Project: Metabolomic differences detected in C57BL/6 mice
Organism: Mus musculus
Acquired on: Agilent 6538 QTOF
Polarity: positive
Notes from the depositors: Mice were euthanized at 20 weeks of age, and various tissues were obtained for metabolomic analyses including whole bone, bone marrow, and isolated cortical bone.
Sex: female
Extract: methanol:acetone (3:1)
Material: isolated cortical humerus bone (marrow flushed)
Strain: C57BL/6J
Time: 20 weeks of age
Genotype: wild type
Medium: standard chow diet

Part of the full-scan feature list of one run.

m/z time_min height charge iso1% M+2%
534.282 2.64 2.3e3 - - -
741.890 2.64 1.5e3 - - -
673.899 2.64 1.4e3 - - -
371.011 2.66 1.1e4 - - -
372.238 2.66 8.7e3 1 39 -
993.567 2.66 5.4e3 1 48 -
242.277 2.66 3.6e3 - - -
392.999 2.66 3.3e3 - - -
610.971 2.66 3.1e3 - - -
537.930 2.66 3.1e3 - - -
520.942 2.66 2.1e3 - - -
556.298 2.66 2.0e3 - - -
452.950 2.66 1.9e3 - - -
974.621 2.66 1.5e3 - - -
361.005 2.68 7.0e3 - - -
573.315 2.68 5.8e3 2 70 -
342.334 2.68 4.8e3 - - -
258.275 2.68 3.9e3 - - -
444.991 2.68 2.0e3 - - -
605.918 2.68 1.8e3 - - -
619.000 2.68 1.7e3 - - -
652.983 2.68 1.6e3 - - -
905.509 2.68 1.5e3 - - -
929.592 2.71 4.7e3 - - -
561.033 2.71 3.6e3 - - -
624.029 2.71 3.0e3 - - -
415.186 2.71 2.9e3 - - -
627.962 2.71 2.7e3 - - -
554.863 2.71 2.7e3 - - -
473.813 2.71 2.5e3 - - -
491.986 2.71 2.3e3 - - -
614.009 2.71 2.3e3 - - -
477.971 2.71 2.3e3 - - -
355.954 2.71 2.1e3 - - -
455.989 2.71 1.7e3 - - -
695.943 2.71 1.6e3 - - -
265.983 2.71 1.4e3 - - -
503.056 2.73 4.1e3 - - -
576.885 2.73 3.3e3 - - -
508.978 2.73 3.2e3 - - -
540.054 2.73 2.6e3 - - -
646.008 2.73 2.6e3 - - -
401.343 2.73 2.4e3 - - -
644.117 2.73 2.1e3 - - -
445.982 2.73 2.1e3 - - -
635.988 2.73 1.7e3 - - -
484.279 2.73 1.5e3 - - -
139.100 2.75 7.7e3 - - -
423.999 2.75 5.5e3 - - -
376.039 2.75 3.9e3 - - -
641.023 2.75 3.5e3 - - -
333.969 2.75 3.3e3 - - -
584.293 2.75 2.9e3 - - -
483.002 2.75 2.8e3 - - -
466.010 2.75 2.7e3 - - -
512.082 2.75 2.6e3 - - -
729.382 2.75 2.2e3 - - -
427.357 2.75 2.1e3 - - -
644.956 2.75 2.0e3 - - -
588.031 2.75 1.8e3 - - -
385.171 2.77 7.5e3 - - -
556.044 2.77 6.6e3 1 27 -
398.027 2.77 6.5e3 - - -
554.364 2.77 6.4e3 - - -
507.190 2.77 3.6e3 - - -
529.814 2.77 3.4e3 - - -
540.353 2.77 3.3e3 2 90 -
529.174 2.77 1.6e3 - - -
639.237 2.80 3.3e3 - - -
529.806 2.80 3.2e3 - - -
296.289 2.80 2.9e3 - - -
381.033 2.80 2.4e3 - - -
717.996 2.80 1.9e3 - - -
384.967 2.80 1.8e3 - - -
539.052 2.82 8.6e3 - - -
541.841 2.82 8.5e3 - - -
583.285 2.82 7.9e3 - - -
428.364 2.82 6.6e3 1 32 -
562.360 2.82 5.4e3 2 53 -
714.060 2.82 4.3e3 - - -
787.099 2.82 3.9e3 - - -
607.040 2.82 3.6e3 - - -
295.063 2.82 3.4e3 - - -
719.050 2.82 2.8e3 - - -
402.020 2.82 2.7e3 - - -
697.072 2.82 2.6e3 - - -
324.234 2.82 2.3e3 - - -
335.159 2.82 2.2e3 - - -
548.842 2.82 2.1e3 - - -
625.219 2.82 2.0e3 - - -
809.087 2.82 1.8e3 - - -
872.076 2.82 1.7e3 - - -
519.324 2.82 1.7e3 - - -
581.128 2.84 8.9e3 1 27 -
106.108 2.84 8.4e3 - - -
174.998 2.84 6.5e3 - - -
497.044 2.84 6.5e3 - - -
269.083 2.84 5.4e3 - - -
1037.586 2.84 5.4e3 1 71 28
537.164 2.84 4.6e3 - - -
582.017 2.84 4.0e3 - - -
655.064 2.84 4.0e3 - - -
529.030 2.84 3.6e3 - - -
472.066 2.84 3.4e3 - - -
595.833 2.84 3.2e3 - - -
519.031 2.84 3.1e3 - - -
487.038 2.84 3.0e3 - - -
444.969 2.84 2.6e3 - - -
688.084 2.84 2.6e3 - - -
475.002 2.84 2.6e3 - - -
555.019 2.84 2.5e3 - - -
761.129 2.84 2.4e3 - - -
422.982 2.84 2.3e3 - - -
661.068 2.84 2.3e3 - - -
310.303 2.84 2.0e3 - - -
709.032 2.84 1.8e3 - - -
511.311 2.84 1.7e3 - - -
451.035 2.84 1.7e3 - - -
677.044 2.84 1.7e3 - - -
333.328 2.84 1.4e3 - - -
791.036 2.84 1.4e3 - - -
1021.617 2.86 1.1e4 1 59 27
603.105 2.86 8.6e3 - - -
486.264 2.86 6.8e3 2 41 -
538.277 2.86 6.4e3 2 58 -
426.351 2.86 6.3e3 - - -
629.086 2.86 5.8e3 1 27 -
553.300 2.86 5.7e3 - - -
523.804 2.86 4.7e3 - - -
527.815 2.86 4.6e3 - - -
949.537 2.86 3.9e3 1 47 -
358.222 2.86 3.7e3 - - -
475.799 2.86 3.1e3 - - -
599.259 2.86 2.8e3 - - -
603.318 2.86 2.8e3 - - -
396.980 2.86 2.7e3 - - -
112.046 2.86 2.7e3 - - -
687.044 2.86 2.2e3 - - -
517.344 2.86 1.6e3 - - -
541.348 2.86 1.6e3 - - -
846.102 2.86 1.6e3 - - -
460.307 2.89 1.0e4 - - -
517.843 2.89 3.3e3 2 76 -
521.323 2.89 3.1e3 - - -
399.124 2.89 3.1e3 - - -
438.996 2.89 2.6e3 - - -
633.018 2.89 2.2e3 - - -
671.094 2.89 1.9e3 - - -
331.020 2.89 1.6e3 - - -
459.211 2.91 1.0e4 - - -
506.290 2.91 8.7e3 2 46 -
198.125 2.91 4.7e3 - - -
595.332 2.91 4.1e3 1 46 -
233.056 2.91 3.9e3 - - -
454.379 2.91 3.0e3 - - -
215.252 2.91 2.7e3 - - -
495.185 2.91 1.6e3 - - -
989.584 2.91 1.5e3 - - -
495.827 2.93 3.8e3 2 82 -
151.121 2.93 3.8e3 - - -
521.196 2.93 2.2e3 - - -
424.335 2.93 2.1e3 - - -
541.340 2.93 1.8e3 - - -
338.337 2.93 1.6e3 - - -
1066.647 2.93 1.6e3 - - -
306.151 2.93 1.5e3 - - -
166.128 2.95 1.0e4 - - -
160.132 2.95 8.3e3 - - -
332.953 2.95 2.6e3 - - -
377.139 2.95 2.3e3 - - -
554.306 2.95 2.1e3 - - -
259.108 2.95 1.8e3 - - -
460.986 2.95 1.6e3 - - -
199.125 2.95 1.5e3 - - -
147.087 2.98 6.9e3 - - -
464.990 2.98 2.8e3 - - -
550.326 2.98 1.9e3 - - -
270.311 2.98 1.7e3 - - -
367.230 2.98 1.6e3 - - -
359.229 2.98 1.4e3 - - -
449.021 3.00 9.6e3 - - -
315.156 3.00 6.2e3 - - -
402.096 3.00 5.8e3 - - -
260.066 3.00 5.4e3 - - -
401.336 3.00 5.3e3 - - -
275.072 3.00 3.7e3 - - -
617.340 3.00 3.3e3 1 54 -
379.188 3.00 3.2e3 - - -
387.133 3.00 3.0e3 - - -
367.236 3.00 2.3e3 - - -
512.318 3.00 1.7e3 - - -
346.012 3.02 7.3e3 - - -
576.376 3.02 5.9e3 2 77 -
343.126 3.02 5.8e3 - - -
169.032 3.02 5.7e3 - - -
551.322 3.02 5.6e3 2 55 -
584.369 3.02 5.4e3 2 73 -
297.050 3.02 4.9e3 - - -
534.138 3.02 4.6e3 - - -
425.131 3.02 3.1e3 - - -
274.271 3.02 2.6e3 - - -
537.333 3.02 1.4e3 - - -
282.277 3.05 7.2e3 1 27 -
300.283 3.05 4.1e3 - - -
144.062 3.05 3.3e3 - - -
254.244 3.05 3.2e3 - - -
559.312 3.05 3.2e3 2 58 -
549.828 3.05 2.9e3 - - -
324.241 3.05 2.6e3 - - -
561.288 3.05 2.3e3 - - -
773.402 3.05 1.6e3 - - -
312.058 3.05 1.4e3 - - -
298.340 3.05 1.4e3 - - -
541.833 3.07 9.8e3 - - -
484.264 3.07 8.7e3 - - -
508.782 3.07 6.8e3 - - -
627.308 3.07 6.1e3 1 31 -
213.144 3.07 3.1e3 - - -
1081.613 3.07 2.3e3 1 64 -
186.071 3.07 2.2e3 - - -
643.288 3.07 2.1e3 - - -
225.029 3.07 1.9e3 - - -
543.340 3.07 1.6e3 - - -
135.001 3.09 1.1e4 - - -
160.127 3.09 9.5e3 - - -
459.270 3.09 8.1e3 - - -
302.965 3.09 6.8e3 - - -
560.292 3.09 6.7e3 2 49 -
565.217 3.09 4.9e3 - - -
268.257 3.09 3.2e3 - - -
545.815 3.09 3.2e3 - - -
570.346 3.09 2.9e3 2 64 -
252.987 3.09 2.7e3 - - -
578.306 3.09 2.3e3 2 90 -
517.835 3.09 2.2e3 - - -
235.980 3.09 2.2e3 - - -
448.335 3.09 1.9e3 - - -
116.988 3.09 1.8e3 - - -
563.358 3.09 1.8e3 - - -
245.182 3.09 1.6e3 - - -
402.347 3.09 1.4e3 - - -
226.152 3.11 1.0e4 1 27 -
270.975 3.11 5.2e3 - - -
338.958 3.11 4.4e3 - - -
617.850 3.11 3.2e3 - - -
625.333 3.11 2.5e3 - - -
266.057 3.11 2.2e3 - - -
652.983 3.11 2.2e3 - - -
240.963 3.11 2.1e3 - - -
297.968 3.11 1.9e3 - - -
302.034 3.11 1.8e3 - - -
504.328 3.14 1.0e4 1 29 -
528.302 3.14 9.3e3 2 60 -
146.014 3.14 7.8e3 - - -
567.327 3.14 6.0e3 2 37 -
370.951 3.14 4.2e3 - - -
256.957 3.14 2.1e3 - - -
319.953 3.14 1.9e3 - - -
521.823 3.14 1.6e3 - - -
707.144 3.14 1.4e3 - - -
1017.645 3.14 1.4e3 - - -
333.144 3.14 1.3e3 - - -
503.235 3.16 1.0e4 - - -
131.161 3.16 8.8e3 - - -
598.893 3.16 3.9e3 - - -
539.214 3.16 2.8e3 - - -
281.080 3.16 2.7e3 - - -
182.113 3.16 2.4e3 - - -
279.090 3.16 2.2e3 - - -
337.065 3.16 2.2e3 - - -
318.940 3.16 2.1e3 - - -
336.918 3.16 2.0e3 - - -
167.134 3.16 2.0e3 - - -
520.942 3.16 1.8e3 - - -
330.021 3.16 1.6e3 - - -
280.259 3.16 1.6e3 - - -
541.210 3.16 1.4e3 - - -
245.133 3.18 8.8e3 - - -
617.176 3.18 7.0e3 1 21 -
213.139 3.18 2.9e3 - - -
539.852 3.18 2.5e3 - - -
252.025 3.18 2.4e3 - - -
536.286 3.18 2.3e3 - - -
213.998 3.18 2.3e3 - - -
584.991 3.18 1.8e3 - - -
389.243 3.18 1.7e3 - - -
273.160 3.18 1.7e3 - - -
684.158 3.20 4.8e3 - - -
438.937 3.20 2.9e3 - - -
369.379 3.20 2.2e3 - - -
165.135 3.20 2.1e3 - - -
474.934 3.20 1.7e3 - - -
598.391 3.23 6.3e3 - - -
157.136 3.23 4.0e3 - - -
188.026 3.23 3.4e3 - - -
464.997 3.23 2.9e3 - - -
462.346 3.23 2.8e3 - - -
706.136 3.23 2.7e3 - - -
578.306 3.23 2.0e3 - - -
506.924 3.23 1.8e3 - - -
720.963 3.23 1.5e3 - - -
161.101 3.23 1.5e3 - - -
531.288 3.25 6.5e3 - - -
573.332 3.25 5.2e3 2 80 -
281.991 3.25 5.1e3 - - -
606.380 3.25 4.8e3 2 80 -
294.932 3.25 3.7e3 - - -
123.939 3.25 2.7e3 - - -
422.317 3.25 2.4e3 - - -
556.298 3.25 2.0e3 - - -
248.060 3.25 1.9e3 - - -
316.157 3.25 1.8e3 - - -
310.904 3.25 1.7e3 - - -
728.115 3.25 1.7e3 - - -
922.795 3.25 1.3e3 - - -
106.952 3.27 5.0e3 - - -
250.950 3.27 4.4e3 - - -
581.321 3.27 3.5e3 2 65 -
560.794 3.27 2.4e3 - - -
423.211 3.27 2.3e3 - - -
685.159 3.27 2.2e3 - - -
1038.587 3.27 1.9e3 - - -
318.294 3.27 1.9e3 - - -
161.106 3.27 1.6e3 - - -
505.860 3.27 1.4e3 - - -
243.936 3.30 5.8e3 - - -
584.377 3.30 5.4e3 - - -
116.106 3.30 4.8e3 - - -
428.364 3.30 3.8e3 - - -
133.956 3.30 3.8e3 - - -
404.912 3.30 3.4e3 - - -
592.366 3.30 3.2e3 2 78 -
702.859 3.30 2.9e3 - - -
787.831 3.30 2.5e3 - - -
614.871 3.30 2.1e3 - - -
744.848 3.30 1.9e3 - - -
436.856 3.30 1.9e3 - - -
188.141 3.30 1.8e3 - - -
583.873 3.30 1.8e3 - - -
379.913 3.30 1.8e3 - - -
603.839 3.30 1.7e3 - - -
231.164 3.30 1.5e3 - - -
453.164 3.32 9.1e3 1 35 -
582.302 3.32 7.6e3 2 54 -
563.853 3.32 5.1e3 - - -
671.337 3.32 4.3e3 - - -
122.923 3.32 3.6e3 - - -
164.925 3.32 3.6e3 - - -
128.104 3.32 2.8e3 - - -
687.309 3.32 2.4e3 - - -
600.323 3.32 2.4e3 - - -
676.854 3.32 2.2e3 - - -
614.379 3.32 2.2e3 - - -
708.800 3.32 2.1e3 - - -
165.139 3.32 2.0e3 - - -
786.826 3.32 1.7e3 - - -
734.812 3.32 1.5e3 - - -
131.959 3.34 6.9e3 - - -
144.977 3.34 6.2e3 - - -
547.263 3.34 4.6e3 - - -
608.866 3.34 3.9e3 - - -
336.925 3.34 3.8e3 - - -
378.897 3.34 3.6e3 - - -
446.879 3.34 3.5e3 - - -
556.856 3.34 3.4e3 - - -
597.336 3.34 3.3e3 - - -
604.318 3.34 3.1e3 1 38 -
639.360 3.34 3.0e3 2 66 -
259.909 3.34 2.8e3 - - -
257.108 3.34 2.6e3 - - -
258.896 3.34 2.5e3 - - -
634.865 3.34 2.5e3 - - -
715.361 3.34 2.4e3 - - -
420.212 3.34 2.2e3 - - -
828.802 3.34 2.0e3 - - -
504.843 3.34 1.9e3 - - -
854.810 3.34 1.9e3 - - -
803.813 3.34 1.6e3 - - -
870.788 3.34 1.5e3 - - -
938.772 3.34 1.4e3 - - -
599.846 3.34 1.4e3 - - -
596.325 3.36 9.5e3 2 59 -
200.950 3.36 8.1e3 - - -
430.908 3.36 6.2e3 - - -
498.891 3.36 3.4e3 - - -
472.898 3.36 2.8e3 - - -
595.850 3.36 2.7e3 - - -
585.866 3.36 2.6e3 - - -
647.343 3.36 2.5e3 2 83 -
760.812 3.36 2.5e3 - - -
112.072 3.36 2.3e3 - - -
514.872 3.36 2.3e3 - - -
770.841 3.36 2.0e3 - - -
121.964 3.36 1.9e3 - - -
776.790 3.36 1.8e3 - - -
200.157 3.36 1.8e3 - - -
719.843 3.36 1.8e3 - - -
540.353 3.36 1.6e3 - - -
139.910 3.36 1.5e3 - - -
669.357 3.36 1.5e3 - - -
